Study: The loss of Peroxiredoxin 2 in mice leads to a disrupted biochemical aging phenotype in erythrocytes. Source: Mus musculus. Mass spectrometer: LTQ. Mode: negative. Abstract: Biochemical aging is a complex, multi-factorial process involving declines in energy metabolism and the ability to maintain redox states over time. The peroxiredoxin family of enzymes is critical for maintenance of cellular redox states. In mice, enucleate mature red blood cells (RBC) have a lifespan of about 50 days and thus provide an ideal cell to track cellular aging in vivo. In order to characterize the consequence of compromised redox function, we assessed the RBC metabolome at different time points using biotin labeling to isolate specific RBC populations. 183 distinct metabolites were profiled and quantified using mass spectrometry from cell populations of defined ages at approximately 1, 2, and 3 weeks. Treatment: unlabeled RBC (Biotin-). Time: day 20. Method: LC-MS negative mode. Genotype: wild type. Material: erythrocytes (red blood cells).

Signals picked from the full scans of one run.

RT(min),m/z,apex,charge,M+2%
4.39,476.5,1.4e3,-,-
4.39,794.7,1.4e3,-,-
4.39,538.7,1.3e3,-,-
4.40,374.9,6.5e3,1,-
4.40,397.3,2.0e3,-,-
4.40,561.6,1.9e3,-,-
4.40,355.2,1.8e3,-,-
4.40,413.0,1.8e3,-,-
4.40,368.7,1.7e3,-,-
4.40,236.2,1.6e3,-,-
4.40,429.8,1.3e3,-,-
4.41,374.3,3.2e3,-,-
4.41,673.3,2.6e3,1,-
4.41,508.6,2.4e3,1,-
4.41,461.7,2.2e3,-,-
4.41,367.5,2.1e3,-,-
4.41,522.4,1.7e3,-,-
4.41,649.8,1.6e3,-,-
4.41,354.4,1.6e3,-,-
4.42,314.6,2.5e3,-,-
4.42,445.7,2.0e3,-,-
4.42,463.5,1.9e3,-,-
4.42,430.6,1.7e3,-,-
4.42,441.5,1.6e3,-,-
4.42,315.9,1.6e3,-,-
4.42,559.8,1.5e3,-,-
4.42,542.6,1.4e3,-,-
4.42,645.4,1.3e3,1,-
4.42,356.7,5.5e3,-,-
4.42,401.7,2.1e3,-,-
4.42,385.7,1.8e3,-,-
4.42,460.6,1.7e3,-,-
4.42,516.8,1.5e3,-,-
4.42,428.8,1.4e3,-,-
4.42,684.1,1.4e3,1,-
4.42,475.9,1.4e3,-,-
4.42,720.9,1.3e3,-,-
4.43,328.6,5.7e3,-,-
4.43,206.2,5.7e3,-,-
4.43,408.1,2.5e3,-,-
4.43,336.8,2.3e3,-,-
4.43,323.0,1.8e3,-,-
4.43,478.6,1.8e3,-,-
4.43,413.7,1.8e3,-,-
4.43,506.5,1.8e3,-,-
4.43,454.6,1.6e3,-,-
4.43,396.4,1.5e3,-,-
4.43,382.6,1.5e3,-,-
4.43,452.8,1.5e3,-,-
4.43,448.5,1.5e3,-,-
4.43,443.0,1.5e3,-,-
4.43,600.8,1.4e3,-,-
4.43,615.6,1.3e3,-,-
4.44,356.3,3.4e3,-,-
4.44,353.4,2.7e3,-,-
4.44,434.8,2.4e3,-,-
4.44,416.9,2.3e3,-,-
4.44,675.3,1.7e3,-,-
4.44,518.3,1.5e3,-,-
4.44,425.4,1.4e3,-,-
4.44,564.1,1.3e3,-,-
4.45,257.2,7.4e3,1,-
4.45,342.5,2.2e3,-,-
4.45,705.3,1.9e3,-,-
4.45,290.1,1.3e3,-,-
4.45,427.6,1.3e3,-,-
4.45,361.8,1.2e4,1,-
4.45,347.2,9.8e3,-,-
4.45,431.9,5.3e3,-,-
4.45,262.2,4.9e3,-,-
4.45,537.7,2.9e3,-,-
4.45,267.3,2.6e3,-,-
4.45,344.4,2.5e3,-,-
4.45,263.2,2.1e3,-,-
4.45,439.8,2.0e3,-,-
4.45,287.2,1.8e3,-,-
4.46,239.1,1.0e4,-,-
4.46,331.8,3.4e3,-,-
4.46,326.6,3.3e3,-,-
4.46,515.6,2.6e3,-,-
4.46,351.0,2.2e3,-,-
4.46,472.2,2.0e3,-,-
4.46,332.5,1.9e3,-,-
4.46,357.8,1.7e3,-,-
4.46,643.8,1.5e3,-,-
4.47,634.3,1.9e3,-,-
4.48,402.9,1.7e3,-,-
4.48,313.4,3.4e3,-,-
4.48,650.8,2.3e3,-,-
4.48,437.0,2.3e3,-,-
4.48,460.6,1.9e3,-,-
4.48,392.5,1.6e3,-,-
4.48,371.6,1.6e3,-,-
4.48,378.9,1.5e3,-,-
4.48,484.1,1.5e3,-,-
4.48,432.8,1.5e3,-,-
4.48,567.2,1.4e3,-,-
4.49,418.3,4.9e3,1,-
4.49,345.1,3.5e3,-,-
4.49,456.0,3.0e3,-,-
